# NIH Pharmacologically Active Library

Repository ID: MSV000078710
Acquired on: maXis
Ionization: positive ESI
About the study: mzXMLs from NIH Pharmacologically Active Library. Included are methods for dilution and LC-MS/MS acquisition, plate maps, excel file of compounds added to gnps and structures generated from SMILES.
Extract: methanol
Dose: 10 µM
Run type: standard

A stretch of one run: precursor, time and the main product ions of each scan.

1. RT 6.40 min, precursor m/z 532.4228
143.0156[100.00]
216.9843[71.68]
104.9993[56.05]
385.1683[50.29]
403.1785[32.96]
208.0656[32.37]
89.0080[31.23]
212.1392[30.64]
433.1500[30.64]
145.0171[30.05]
129.9852[29.47]
110.8854[28.91]
117.0878[28.91]
405.1832[28.32]
255.0631[27.73]
407.2049[27.17]
302.1603[26.59]
209.1404[24.85]
355.9026[24.85]
144.9644[24.28]
387.1695[24.28]
404.1822[24.28]

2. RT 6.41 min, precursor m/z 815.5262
537.3927[100.00]
538.3953[36.69]
539.3977[23.65]
304.2050[13.05]
458.1862[13.05]
583.8569[12.56]
627.4247[12.07]
406.9680[11.58]
133.0805[11.33]
523.3643[11.33]
305.1744[10.84]
319.2800[10.84]
387.2216[10.35]
156.8948[10.10]
517.7198[9.85]
288.9226[9.61]
306.1278[9.36]
492.1128[9.11]
533.9493[9.11]
184.1696[8.87]
280.1534[8.62]
537.1321[8.62]

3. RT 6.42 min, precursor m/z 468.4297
311.2932[100.00]
368.3519[57.76]
102.0910[35.67]
369.3543[20.85]
312.2975[18.36]
328.3181[9.95]
123.1173[6.56]
329.3276[5.62]
103.0930[5.58]
184.1652[3.54]
313.3040[3.43]
370.3434[3.02]
95.0854[2.45]
144.9859[2.34]
109.0982[2.11]
196.0148[2.11]
111.0802[2.04]
146.1049[2.04]
278.0584[2.04]
331.2871[2.04]
192.9283[2.00]
261.2060[1.96]

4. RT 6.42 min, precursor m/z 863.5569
349.1764[100.00]
350.1783[58.59]
537.3898[38.72]
538.3964[37.04]
351.1748[27.95]
796.5477[17.50]
709.0026[16.16]
795.5481[16.16]
220.1212[15.49]
539.3786[15.49]
475.8246[15.15]
510.2157[15.15]
860.4894[15.15]
255.1966[14.82]
253.7899[14.48]
592.5748[14.48]
107.9643[14.14]
516.7826[14.14]
346.2660[13.81]
349.2822[13.81]
378.2308[13.81]
177.1103[13.46]

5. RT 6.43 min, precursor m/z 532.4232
143.0165[100.00]
385.1759[93.55]
216.9842[82.57]
403.1833[78.91]
234.9940[73.39]
105.0005[61.47]
363.8353[55.03]
160.9899[51.37]
354.4359[46.78]
145.0051[45.87]
253.0010[44.95]
524.4120[44.95]
175.0002[43.12]
198.9742[43.12]
386.1960[42.21]
144.0097[41.28]
115.0186[40.36]
235.9953[40.36]
238.9890[40.36]
375.1327[40.36]
133.0277[39.45]
221.1412[38.53]

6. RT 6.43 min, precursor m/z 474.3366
215.0947[100.00]
104.9802[98.18]
314.2991[96.28]
216.0767[88.84]
298.3114[87.03]
134.9422[85.21]
95.1029[83.31]
403.1863[75.91]
184.1155[74.05]
338.1657[74.05]
433.1830[70.37]
149.1325[68.51]
150.1429[68.51]
317.0787[68.51]
472.4182[68.51]
281.8883[64.79]
308.2208[62.97]
333.3335[61.12]
453.3420[61.12]
114.1132[57.40]
354.8144[57.40]
459.2347[55.54]

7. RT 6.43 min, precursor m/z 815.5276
537.3916[100.00]
538.3941[56.30]
203.8637[15.43]
492.8680[15.15]
537.2611[15.15]
539.3969[15.15]
401.1507[14.00]
258.0822[13.15]
208.9508[12.57]
164.9357[12.00]
216.9846[12.00]
347.9384[12.00]
560.7597[11.71]
617.3348[11.71]
538.6045[11.43]
579.5652[11.43]
451.0311[11.15]
369.4222[10.57]
683.0322[10.57]
571.8334[10.00]
812.5641[10.00]
813.5176[10.00]

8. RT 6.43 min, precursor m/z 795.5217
242.9872[100.00]
538.3705[96.72]
556.6479[93.43]
451.7923[91.79]
176.0999[90.15]
516.9727[90.15]
263.0944[86.86]
115.0827[85.22]
572.4476[80.29]
589.6036[80.29]
537.3951[77.05]
395.0192[75.41]
419.1965[75.41]
766.1772[72.13]
449.6964[67.20]
162.9403[65.56]
512.7590[65.56]
522.0900[65.56]
534.8924[63.92]
587.0931[63.92]
625.3871[63.92]
450.7986[62.27]

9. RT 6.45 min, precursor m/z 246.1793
230.1535[100.00]
231.1597[57.13]
215.1278[19.24]
216.1361[13.87]
174.1279[10.66]
232.1605[9.62]
189.1162[6.90]
214.1238[5.49]
148.0721[4.50]
221.1066[4.50]
217.1470[4.44]
200.1060[3.76]
223.1196[3.76]
174.0931[3.64]
124.8649[3.58]
102.9851[3.52]
64.9449[3.45]
211.0244[3.45]
201.1163[3.33]
117.0747[3.14]
147.1025[3.14]
159.1001[3.14]

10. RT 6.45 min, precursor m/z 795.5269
795.5350[100.00]
537.3926[32.47]
316.0862[16.55]
538.4096[16.24]
543.8643[15.91]
386.1808[15.59]
358.1550[15.26]
537.4612[14.61]
135.0022[13.96]
216.9580[13.96]
534.3766[13.96]
409.4206[13.64]
485.4151[13.31]
278.1743[12.66]
347.2256[12.66]
392.0103[12.66]
553.3558[12.34]
247.0840[12.01]
404.2058[12.01]
485.3625[12.01]
281.9048[11.69]
731.3550[11.69]

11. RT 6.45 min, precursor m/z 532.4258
216.9798[100.00]
143.0146[58.69]
105.0037[53.08]
217.9824[45.41]
327.2706[32.64]
198.9780[32.15]
367.1454[28.56]
395.0110[27.05]
386.1801[25.51]
135.8268[24.49]
293.2417[23.97]
321.9334[23.97]
124.1254[23.47]
161.0302[23.47]
126.9531[22.96]
247.1935[22.45]
323.1250[22.45]
406.1729[22.45]
234.9950[21.94]
293.9203[21.94]
200.9865[21.42]
403.1221[21.42]

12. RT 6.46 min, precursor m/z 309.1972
309.1997[100.00]
110.9733[72.27]
128.9817[52.93]
127.0136[46.22]
237.0481[46.22]
204.0683[45.39]
211.0041[42.85]
207.9276[41.19]
235.9493[41.19]
66.0224[39.50]
173.0414[37.82]
111.0824[36.96]
164.9305[36.96]
219.0121[36.96]
119.8367[36.13]
307.1627[36.13]
127.1101[35.30]
138.0067[35.30]
240.1317[35.30]
147.0011[34.45]
302.2154[34.45]
153.0394[33.62]

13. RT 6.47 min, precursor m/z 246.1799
230.1535[100.00]
231.1603[47.24]
216.1371[26.68]
215.1285[13.53]
232.1638[10.61]
221.1051[6.13]
174.1247[5.77]
189.1119[5.00]
190.1201[4.87]
214.1210[4.84]
217.1390[3.98]
148.1109[3.48]
172.1088[3.45]
201.1119[3.25]
203.1300[2.69]
107.0733[2.39]
146.0909[2.35]
212.8731[2.29]
154.9660[2.19]
71.0338[2.12]
148.0697[2.06]
49.9075[2.02]

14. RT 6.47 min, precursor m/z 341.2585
216.9836[100.00]
159.1138[70.40]
183.0744[70.40]
197.0834[66.20]
149.0935[64.76]
151.0784[64.76]
128.9817[63.36]
183.1229[61.97]
198.9756[61.97]
145.9653[60.57]
225.1429[60.57]
301.0712[59.13]
123.1140[57.73]
147.1242[56.33]
242.1562[56.33]
179.1876[52.10]
253.1465[52.10]
136.9914[50.70]
219.7462[46.46]
241.1475[46.46]
193.0858[45.07]
218.9856[45.07]

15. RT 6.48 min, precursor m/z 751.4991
668.9612[100.00]
185.9673[98.12]
411.3398[94.44]
712.3824[92.56]
579.2916[90.75]
710.3740[88.87]
531.2845[85.19]
188.0331[83.31]
619.2347[81.50]
303.1330[79.62]
538.3867[77.75]
734.3130[77.75]
372.9498[75.94]
518.1042[75.94]
542.3846[75.94]
569.3141[75.94]
166.9226[74.06]
739.6894[72.25]
360.8797[66.66]
423.1502[66.66]
570.1351[66.66]
635.3912[66.66]

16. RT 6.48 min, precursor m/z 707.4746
537.3995[100.00]
376.0930[68.36]
165.0583[64.56]
573.4810[64.56]
438.2388[60.76]
529.3641[59.48]
272.1260[56.96]
492.8941[56.96]
497.0699[56.96]
542.8853[56.96]
255.0533[55.68]
493.1946[55.68]
187.0927[54.44]
294.1149[54.44]
309.2015[53.16]
490.5858[53.16]
704.4727[53.16]
629.5896[51.88]
689.1940[51.88]
705.5983[51.88]
364.7657[49.36]
630.7838[49.36]

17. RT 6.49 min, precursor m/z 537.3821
216.9800[100.00]
234.9903[72.65]
253.0085[69.82]
352.1125[61.32]
180.9852[54.75]
452.7359[54.75]
421.2403[53.79]
151.8573[50.96]
232.1037[47.17]
311.1136[46.23]
171.1145[44.34]
472.4914[44.34]
145.0745[43.40]
173.1304[42.47]
175.0132[42.47]
404.1938[42.47]
404.3139[41.51]
409.8637[41.51]
143.0177[40.57]
403.1844[40.57]
329.7165[39.64]
369.2101[39.64]

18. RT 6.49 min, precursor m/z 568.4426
368.3506[100.00]
311.2936[71.09]
369.3531[27.83]
123.1168[17.49]
312.2963[17.35]
102.0921[17.19]
394.3639[7.93]
370.3512[6.61]
128.1100[5.39]
395.3691[5.09]
103.0942[3.76]
409.2394[3.76]
124.1225[3.71]
129.1151[3.51]
328.3141[3.36]
284.1905[3.20]
393.9950[3.00]
329.3765[2.95]
337.3242[2.95]
241.9240[2.85]
125.0963[2.75]
310.3452[2.75]

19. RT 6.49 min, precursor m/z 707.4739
537.3887[100.00]
463.2782[87.35]
661.4510[67.63]
618.2941[66.21]
705.2812[66.21]
310.9311[64.82]
667.9115[63.40]
528.4349[61.98]
562.8918[61.98]
163.0292[60.59]
294.9450[60.59]
349.1904[60.59]
517.8235[60.59]
526.2592[59.17]
290.0399[56.36]
309.1978[56.36]
342.2000[56.36]
448.4813[56.36]
609.3391[56.36]
133.0781[54.94]
525.3054[52.13]
579.1767[50.71]

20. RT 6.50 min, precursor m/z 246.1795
230.1529[100.00]
216.1379[35.25]
231.1580[32.75]
214.1236[30.23]
215.1281[22.67]
94.9108[20.87]
203.1424[19.43]
199.9832[19.07]
193.8139[17.62]
147.1049[16.91]
176.1024[16.55]
200.1071[16.55]
232.1608[16.55]
120.0874[15.83]
133.0758[15.83]
134.0972[15.83]
148.0309[15.83]
160.9014[15.46]
170.1759[15.46]
233.1753[15.46]
202.1177[15.12]
231.1166[15.12]

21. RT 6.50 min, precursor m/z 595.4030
309.2020[100.00]
537.3958[34.03]
210.1896[29.79]
254.0499[28.74]
142.9440[27.12]
136.0472[26.07]
287.0815[26.07]
311.2541[26.07]
326.9143[25.54]
339.6898[25.54]
156.0805[25.00]
225.0414[25.00]
500.7733[25.00]
541.5784[23.94]
593.3620[21.81]
191.9536[21.28]
290.1992[20.74]
81.1003[19.68]
216.9815[19.68]
575.0885[19.68]
310.2155[19.15]
509.2762[19.15]

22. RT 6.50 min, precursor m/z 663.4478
481.2563[100.00]
145.0194[43.76]
573.3905[41.42]
397.4516[40.65]
561.9855[40.65]
251.1049[39.08]
335.2219[39.08]
595.0140[39.08]
385.1833[37.52]
367.1035[36.74]
506.9835[36.74]
628.4366[35.95]
208.0453[35.18]
557.7610[35.18]
298.8890[33.60]
474.9434[33.60]
283.2613[32.84]
310.2892[32.84]
349.1718[32.84]
378.1802[32.84]
421.2771[32.84]
661.4152[32.84]

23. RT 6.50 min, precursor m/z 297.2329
126.9521[100.00]
216.9874[63.13]
253.0024[57.37]
144.9659[51.66]
164.9663[38.53]
278.1047[37.70]
198.9684[36.89]
110.9734[36.06]
176.1077[36.06]
156.9072[35.25]
199.1453[35.25]
91.0589[34.42]
123.1185[34.42]
185.1258[34.42]
254.1990[31.96]
80.0462[31.15]
184.1087[29.52]
182.0928[28.69]
153.1281[26.22]
188.9924[24.58]
209.0110[24.58]
234.9964[24.58]

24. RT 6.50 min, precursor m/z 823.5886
537.3902[100.00]
538.4016[35.77]
539.3896[14.62]
166.1572[9.02]
315.2771[8.55]
540.3970[8.24]
324.2137[7.62]
460.4722[7.15]
403.1860[7.00]
538.4878[6.84]
454.8517[6.69]
678.0057[6.53]
413.1705[6.38]
535.7256[6.38]
535.7993[5.91]
556.3564[5.91]
115.0271[5.76]
309.2032[5.76]
311.2505[5.76]
391.0927[5.76]
412.8955[5.76]
574.8881[5.76]

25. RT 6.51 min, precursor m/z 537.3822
369.2165[100.00]
370.2026[84.36]
189.1017[64.58]
219.1152[62.51]
393.4735[60.44]
126.9575[58.36]
161.0402[57.31]
243.1514[57.31]
386.1799[56.25]
142.0648[55.23]
127.0360[54.18]
260.8487[53.13]
229.0330[52.11]
415.8124[52.11]
480.7166[52.11]
246.8994[51.05]
482.7480[51.05]
403.1997[50.00]
535.3799[50.00]
340.4017[48.98]
426.7935[48.98]
237.0082[47.93]

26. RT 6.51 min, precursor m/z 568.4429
368.3505[100.00]
311.2931[45.31]
369.3543[38.96]
123.1170[23.51]
102.0924[18.20]
312.2949[14.50]
394.3616[10.33]
328.3322[7.58]
311.3523[6.54]
124.1211[5.69]
260.9066[5.50]
307.9828[5.40]
103.0941[4.83]
70.9701[4.74]
122.8535[4.74]
315.1886[4.74]
109.1026[4.55]
410.3432[4.55]
421.0563[4.46]
133.8944[4.36]
328.0379[4.36]
395.3767[4.36]

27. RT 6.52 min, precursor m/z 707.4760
707.4861[100.00]
538.4053[26.90]
276.1067[25.56]
376.2241[23.77]
662.4647[23.32]
217.0166[20.18]
315.1709[20.18]
210.9665[18.84]
560.0429[18.38]
223.9469[17.93]
537.3574[17.04]
447.2217[16.59]
395.3511[16.14]
255.9281[15.70]
385.1707[14.79]
439.2267[14.79]
476.1715[13.45]
318.2810[13.00]
525.3097[13.00]
298.9577[12.56]
353.1401[12.56]
646.4461[12.56]

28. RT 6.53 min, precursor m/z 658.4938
385.1686[100.00]
616.3432[71.78]
233.0111[69.43]
133.0844[65.87]
459.2726[65.87]
139.9518[64.70]
234.9930[58.84]
148.9890[57.67]
215.0799[56.49]
332.1169[54.10]
431.8620[52.93]
303.2195[51.76]
389.1583[51.76]
460.1901[51.76]
216.9814[50.59]
327.2021[50.59]
378.3271[50.59]
441.2772[50.59]
233.9387[49.41]
221.1380[48.24]
95.8808[47.07]
346.2656[47.07]

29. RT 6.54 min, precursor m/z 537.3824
216.9832[100.00]
369.2058[88.05]
385.1828[67.55]
403.1898[52.99]
219.7787[50.44]
234.9902[48.71]
176.1025[46.16]
198.9797[46.16]
333.8532[44.43]
160.0417[42.74]
303.8058[42.74]
350.1992[42.74]
253.0073[41.89]
366.2918[39.31]
387.1548[39.31]
114.9930[38.46]
182.9937[38.46]
294.0945[38.46]
396.0165[38.46]
386.1812[36.76]
407.1806[36.76]
437.8599[36.76]

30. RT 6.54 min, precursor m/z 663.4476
551.3119[100.00]
304.1111[77.95]
228.1063[73.53]
310.2682[72.05]
512.7859[69.16]
301.1369[67.69]
430.7545[67.69]
191.1052[66.21]
605.8853[66.21]
608.3914[66.21]
234.9934[64.74]
439.1895[64.74]
514.8251[64.74]
661.3923[64.74]
220.9547[61.79]
340.8906[61.79]
331.1276[57.37]
349.2314[57.37]
649.8315[57.37]
220.0031[54.42]
482.2610[54.42]
308.8884[52.95]

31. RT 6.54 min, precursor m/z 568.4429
368.3522[100.00]
123.1163[41.82]
369.3571[38.50]
311.2920[37.67]
394.3547[17.72]
167.1388[16.35]
314.3167[15.78]
297.2706[14.12]
410.3717[14.12]
312.3025[13.85]
394.0860[13.85]
164.9485[13.57]
177.1196[13.57]
251.7867[13.57]
133.0850[13.02]
219.0034[13.02]
263.0427[13.02]
310.2963[13.02]
313.1458[13.02]
143.0916[12.74]
481.2757[12.19]
96.0876[11.91]

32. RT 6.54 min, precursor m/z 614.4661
385.1721[100.00]
133.0866[94.92]
537.3855[92.38]
177.1112[83.54]
216.9744[79.74]
611.5867[70.90]
351.2429[69.63]
222.9582[63.28]
365.1157[63.28]
409.1336[63.28]
160.9595[60.74]
222.1338[60.74]
180.9531[58.25]
404.8104[58.25]
162.9708[56.98]
240.9931[56.98]
282.2124[51.90]
168.9345[50.63]
369.2270[50.63]
382.3994[50.63]
312.3015[49.37]
200.1437[46.83]

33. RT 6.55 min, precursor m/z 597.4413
133.0839[100.00]
385.1707[84.18]
232.0643[50.83]
227.2024[50.00]
309.1996[48.34]
243.1671[42.50]
426.1896[42.50]
364.2111[41.67]
272.0408[39.16]
595.3779[38.33]
209.1579[35.01]
226.1536[33.33]
404.1899[33.33]
263.9505[32.50]
401.2063[31.67]
351.8400[30.83]
460.7243[30.83]
110.9713[30.00]
235.0004[30.00]
401.1585[30.00]
304.0209[29.17]
331.1747[29.17]

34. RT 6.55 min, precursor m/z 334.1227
266.1270[100.00]
192.0226[29.32]
120.0089[24.89]
281.1506[24.89]
186.8887[24.44]
111.9905[22.22]
121.0994[22.22]
196.0621[22.22]
147.0795[21.78]
260.0573[21.78]
198.9797[20.89]
133.0735[20.45]
197.0829[20.45]
223.0989[20.45]
303.0984[20.45]
215.0888[20.00]
219.9676[20.00]
233.0204[20.00]
129.0722[19.56]
75.0842[18.66]
134.0972[18.66]
225.0922[18.66]

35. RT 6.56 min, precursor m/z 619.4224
240.9593[100.00]
577.3307[73.19]
579.3327[61.61]
537.3933[56.55]
586.3607[44.93]
362.2427[43.49]
437.2581[43.49]
241.9676[42.76]
545.6256[42.04]
234.9997[39.87]
166.9331[38.42]
529.4792[36.97]
193.1054[36.25]
199.0838[35.53]
217.0111[35.53]
128.9503[34.79]
385.1732[34.06]
393.1426[34.06]
411.8411[34.06]
343.0735[32.62]
581.3589[32.62]
110.9735[31.89]

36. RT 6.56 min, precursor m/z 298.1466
136.0466[100.00]
298.1457[66.65]
198.9715[63.72]
104.0037[57.86]
160.1753[57.86]
110.9756[55.86]
171.0991[55.86]
184.1345[55.86]
160.0292[54.88]
96.0584[53.91]
149.9114[51.95]
162.0676[51.95]
183.0073[51.95]
163.1183[48.05]
213.0795[48.05]
131.0699[46.07]
228.8978[46.07]
161.0658[44.12]
108.0450[43.14]
133.0530[43.14]
180.0735[43.14]
196.1155[43.14]

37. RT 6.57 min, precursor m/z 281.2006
149.0212[100.00]
246.1373[33.67]
94.0210[29.59]
226.1418[26.03]
172.1131[25.51]
121.0317[24.49]
135.0857[24.49]
219.0655[24.49]
240.1691[24.49]
171.0884[23.47]
210.1264[23.47]
123.1186[22.45]
223.1199[20.92]
109.1048[18.87]
173.1254[16.32]
252.1534[16.32]
176.0313[15.82]
230.1039[12.76]
156.8874[7.14]
182.0903[5.61]
178.0825[2.55]

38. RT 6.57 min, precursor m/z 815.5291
537.3903[100.00]
538.3901[60.74]
298.1577[47.75]
539.3957[29.17]
540.3938[16.44]
225.1432[16.17]
232.8353[15.65]
532.6211[14.32]
107.9685[12.73]
191.8573[12.47]
537.2660[12.20]
780.4354[11.67]
537.3076[11.14]
200.9501[10.88]
237.9656[10.61]
243.0928[10.61]
472.7819[10.61]
299.1631[10.35]
297.9301[10.08]
467.3145[10.08]
289.0682[9.81]
375.1907[9.81]

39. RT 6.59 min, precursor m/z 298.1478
242.0992[100.00]
144.9657[71.58]
136.8285[63.13]
239.1167[61.04]
226.0834[58.94]
123.0589[57.91]
207.0619[57.91]
107.0563[56.84]
234.9965[55.81]
88.0772[54.74]
168.0768[52.64]
147.0640[51.56]
212.1436[51.56]
95.0854[48.41]
198.0823[48.41]
198.1212[47.36]
218.9828[46.31]
185.1189[45.26]
124.0611[44.21]
149.1349[44.21]
198.0515[43.16]
199.0780[41.06]

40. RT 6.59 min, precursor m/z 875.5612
537.3936[100.00]
361.1749[77.15]
538.3923[21.45]
189.1293[18.01]
362.1797[15.41]
539.3846[13.75]
133.0653[8.53]
540.4038[8.29]
365.2794[6.40]
539.1450[6.28]
517.0496[5.57]
189.0527[5.45]
497.1235[5.45]
599.3822[5.33]
147.9439[5.21]
365.2071[5.21]
360.2413[5.09]
191.1245[4.98]
533.3514[4.98]
190.1325[4.86]
365.1405[4.86]
370.2030[4.86]

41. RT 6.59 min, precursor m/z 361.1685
133.0667[100.00]
189.1289[67.77]
242.1657[37.18]
202.0518[36.35]
84.9633[35.55]
213.0359[34.72]
105.0700[33.89]
133.0943[33.89]
198.9741[31.40]
293.1976[29.76]
305.1256[28.93]
134.0996[28.10]
158.9633[28.10]
231.0593[26.44]
157.0544[23.14]
341.2509[23.14]
204.9964[14.05]

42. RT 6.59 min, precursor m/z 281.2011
149.0214[100.00]
151.0809[48.02]
171.1042[37.01]
150.0229[36.23]
98.9711[35.42]
204.0883[33.86]
209.1148[33.08]
239.0659[33.08]
121.1039[31.49]
133.0965[31.49]
208.1086[31.49]
111.1119[30.71]
118.8496[30.71]
156.8948[29.13]
248.1271[29.13]
138.1354[25.98]
263.1848[25.20]
161.1743[22.84]
259.1320[22.84]
279.2578[17.32]
225.1013[7.09]

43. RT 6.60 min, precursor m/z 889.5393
537.3940[100.00]
538.3913[36.89]
553.3632[11.79]
539.3987[10.85]
708.4991[8.84]
537.2611[8.68]
348.7110[8.22]
225.0926[7.29]
289.9448[7.29]
56.9663[7.13]
299.2128[6.98]
874.4472[6.98]
147.9923[6.82]
484.8368[6.67]
540.4141[6.51]
305.8631[6.35]
305.9153[6.35]
433.9165[6.35]
199.8567[6.20]
268.9637[6.20]
310.8611[6.20]
372.7618[6.20]

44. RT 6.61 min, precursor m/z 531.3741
216.9878[100.00]
143.0158[88.29]
234.9925[67.74]
403.1846[52.32]
144.0232[46.27]
349.1791[43.46]
385.1711[34.10]
483.3085[32.69]
253.0074[30.37]
202.1084[25.70]
115.0223[25.23]
264.1868[25.23]
494.5486[25.23]
112.9912[24.76]
525.9172[23.82]
219.0536[22.89]
327.8185[22.89]
220.9075[21.96]
313.1463[21.96]
152.9484[21.50]
110.9780[21.02]
111.9758[20.55]

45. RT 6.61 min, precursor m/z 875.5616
537.3934[100.00]
361.1743[75.93]
538.3945[26.03]
189.1216[25.17]
362.1758[16.56]
539.3851[14.40]
498.2381[11.83]
460.1138[11.18]
175.0555[10.53]
280.8700[10.53]
133.8508[10.11]
538.1796[10.11]
364.3024[9.89]
365.1273[9.89]
305.0179[9.68]
420.7910[9.46]
511.3268[9.25]
524.3801[9.25]
182.2218[8.82]
541.3889[8.82]
363.3229[8.60]
539.4641[8.60]

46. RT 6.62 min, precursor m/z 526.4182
523.7696[100.00]
224.1050[92.58]
369.1889[90.72]
149.1301[83.35]
405.2112[83.35]
524.3391[83.35]
219.0153[79.64]
250.8970[79.64]
439.0187[77.78]
177.1103[75.93]
407.2089[74.07]
203.0036[72.22]
54.9150[66.65]
201.0092[66.65]
255.9666[66.65]
341.1627[64.79]
133.0851[62.94]
259.1225[62.94]
368.1762[62.94]
374.8128[59.28]
427.8144[59.28]
154.8992[57.42]

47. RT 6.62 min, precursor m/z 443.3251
443.3316[100.00]
261.1269[9.45]
216.9808[8.66]
162.0929[6.98]
278.1713[6.41]
378.2695[5.40]
161.1364[5.29]
235.0149[5.29]
146.9578[5.18]
141.0443[5.06]
217.2104[5.06]
115.0741[4.95]
362.1971[4.95]
385.1641[4.84]
227.0525[4.61]
425.3684[4.61]
226.0429[4.39]
266.1249[4.39]
354.6758[4.28]
439.9325[4.28]
212.9400[4.16]
271.8144[4.16]

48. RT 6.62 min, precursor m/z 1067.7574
553.3668[100.00]
551.4119[30.66]
537.3903[22.36]
538.3910[18.53]
656.1997[17.57]
427.2054[16.61]
538.4022[15.98]
551.2654[15.33]
225.1461[15.01]
200.9866[14.06]
144.9044[13.42]
314.1721[13.42]
344.8896[13.42]
455.0388[13.42]
554.3578[13.42]
555.2701[13.42]
158.9608[13.10]
179.1052[12.46]
284.9207[12.14]
313.1792[12.14]
143.0083[11.82]
193.8279[11.82]

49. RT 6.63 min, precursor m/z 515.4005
143.0167[100.00]
115.0219[56.40]
144.0218[22.46]
105.0017[16.05]
133.0304[15.71]
89.0054[14.36]
119.0147[12.84]
216.1236[10.30]
116.0233[10.14]
90.9983[9.29]
103.1165[8.45]
257.1177[8.45]
105.0721[8.28]
125.1143[7.77]
190.0092[7.77]
364.9108[7.60]
102.0984[7.43]
386.0477[7.26]
305.1259[7.09]
134.1112[6.93]
145.0136[6.93]
371.1537[6.93]

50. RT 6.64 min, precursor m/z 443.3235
261.1284[100.00]
299.0306[28.57]
90.0760[26.53]
339.1476[26.01]
162.9760[25.00]
386.1768[25.00]
91.0553[24.48]
105.0699[24.48]
295.2497[24.48]
312.2772[24.48]
313.2029[23.47]
438.3770[23.47]
142.9394[22.45]
226.0162[22.45]
407.0244[22.45]
101.8532[20.92]
180.2044[20.41]
218.9830[20.41]
304.1759[20.41]
441.3659[20.41]
189.1621[19.90]
271.9295[19.90]

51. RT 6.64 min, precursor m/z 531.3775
143.0150[100.00]
531.3836[38.77]
144.9693[25.73]
105.0013[21.83]
524.2848[18.24]
122.0454[16.28]
347.6751[15.97]
115.0206[15.31]
405.1794[15.31]
366.9782[14.98]
123.1208[14.33]
144.9213[14.00]
185.0269[14.00]
432.2393[14.00]
135.1158[13.68]
234.9871[13.68]
390.3221[13.68]
111.0805[13.35]
386.1811[13.35]
110.9693[13.02]
161.1264[13.02]
162.9747[13.02]

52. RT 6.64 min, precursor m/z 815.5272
537.3923[100.00]
538.3981[83.54]
539.4829[22.49]
540.3986[22.49]
450.2794[21.29]
301.1476[20.89]
359.8148[20.48]
365.2264[20.48]
420.3305[19.27]
484.2369[19.27]
534.4050[18.87]
129.9376[18.07]
369.2198[17.68]
537.4969[17.68]
460.9428[16.87]
240.9532[16.47]
536.4130[16.47]
539.3914[16.06]
300.1502[15.66]
417.2471[15.66]
302.0532[14.86]
404.1384[14.86]

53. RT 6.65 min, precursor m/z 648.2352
190.0457[100.00]
120.0416[97.07]
211.9919[89.45]
631.2411[78.37]
537.3971[70.17]
632.2201[52.05]
538.4133[50.88]
347.0261[46.19]
630.2381[45.61]
130.0297[43.29]
230.0014[43.29]
373.0158[41.53]
121.0475[32.74]
239.9890[32.74]
300.1882[32.74]
180.0698[31.57]
385.3871[31.01]
587.2380[30.42]
617.3402[30.42]
213.9875[29.83]
457.1815[29.25]
162.0551[28.66]

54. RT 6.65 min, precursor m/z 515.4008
143.0161[100.00]
115.0208[29.61]
105.0003[18.71]
145.0134[16.30]
161.0258[13.68]
133.0322[11.18]
144.0204[10.61]
116.0297[7.26]
89.0052[5.59]
111.1181[5.22]
134.1780[5.22]
66.9996[5.12]
137.1383[4.93]
88.9892[4.84]
352.1127[4.84]
114.9555[4.75]
55.0035[4.47]
231.1284[4.28]
413.2355[4.28]
451.2890[4.28]
165.9829[4.19]
395.2763[4.19]

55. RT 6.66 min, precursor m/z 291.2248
179.1049[100.00]
161.0944[31.35]
95.0489[29.03]
170.0981[22.58]
137.1033[21.66]
163.0166[20.74]
259.1288[20.74]
149.0912[18.43]
121.0691[17.52]
144.1101[17.05]
249.1817[16.13]
279.0849[16.13]
160.1072[15.67]
187.1500[14.28]
122.0981[11.98]
219.1390[8.76]
186.1412[4.61]

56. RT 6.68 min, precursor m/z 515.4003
143.0158[100.00]
115.0194[43.53]
144.0166[16.99]
133.0317[13.57]
105.0001[10.78]
89.0046[9.01]
105.0311[6.74]
283.2463[5.91]
346.1914[5.80]
206.1776[5.60]
88.9367[5.49]
107.9973[5.49]
163.1485[5.39]
272.2473[5.39]
313.1565[5.29]
120.8738[5.18]
161.0256[4.97]
100.0929[4.87]
364.7921[4.77]
106.9964[4.66]
86.0306[4.56]
106.0043[4.56]

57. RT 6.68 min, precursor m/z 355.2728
105.0719[100.00]
340.1336[100.00]
279.2940[96.43]
295.1225[94.65]
225.1607[73.19]
139.1782[67.84]
97.0439[58.92]
201.1585[58.92]
266.1830[58.92]
257.1746[23.22]

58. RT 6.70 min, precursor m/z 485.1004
216.9815[100.00]
335.1891[98.19]
225.0623[96.44]
159.1138[91.06]
301.0504[83.94]
300.1670[82.13]
207.0389[80.37]
225.1549[75.00]
105.0740[71.44]
249.9236[69.63]
301.0815[69.63]
356.2253[69.63]
151.1469[67.87]
469.1703[66.06]
483.3125[64.31]
467.2322[62.50]
387.1821[60.69]
257.2290[58.94]
358.4376[58.94]
149.9454[57.13]
338.2241[55.37]
483.3500[55.37]

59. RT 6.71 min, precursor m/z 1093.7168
577.3321[100.00]
578.3367[61.52]
579.3364[58.89]
240.9583[51.51]
409.1480[51.12]
411.1407[45.29]
580.3318[23.96]
410.1546[18.30]
242.9563[14.15]
480.1846[12.45]
581.6270[12.26]
580.1726[12.07]
598.3346[10.00]
413.1366[9.81]
498.2110[9.63]
308.8848[9.44]
584.3230[9.44]
238.1864[8.87]
688.1024[8.68]
280.9198[8.49]
309.8896[8.30]
579.4213[8.30]

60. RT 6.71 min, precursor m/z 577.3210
240.9587[100.00]
575.4388[44.12]
202.9978[42.65]
464.7402[41.92]
242.9599[39.70]
269.1758[38.96]
369.3646[38.96]
490.3390[37.50]
178.1660[35.30]
221.2239[33.08]
398.8734[32.35]
168.1799[31.62]
111.0405[30.88]
168.9344[30.15]
525.4879[29.42]
344.9891[28.69]
409.1454[27.20]
170.9373[26.46]
196.9493[25.73]
198.9431[25.73]
537.7176[25.73]
204.1763[24.27]
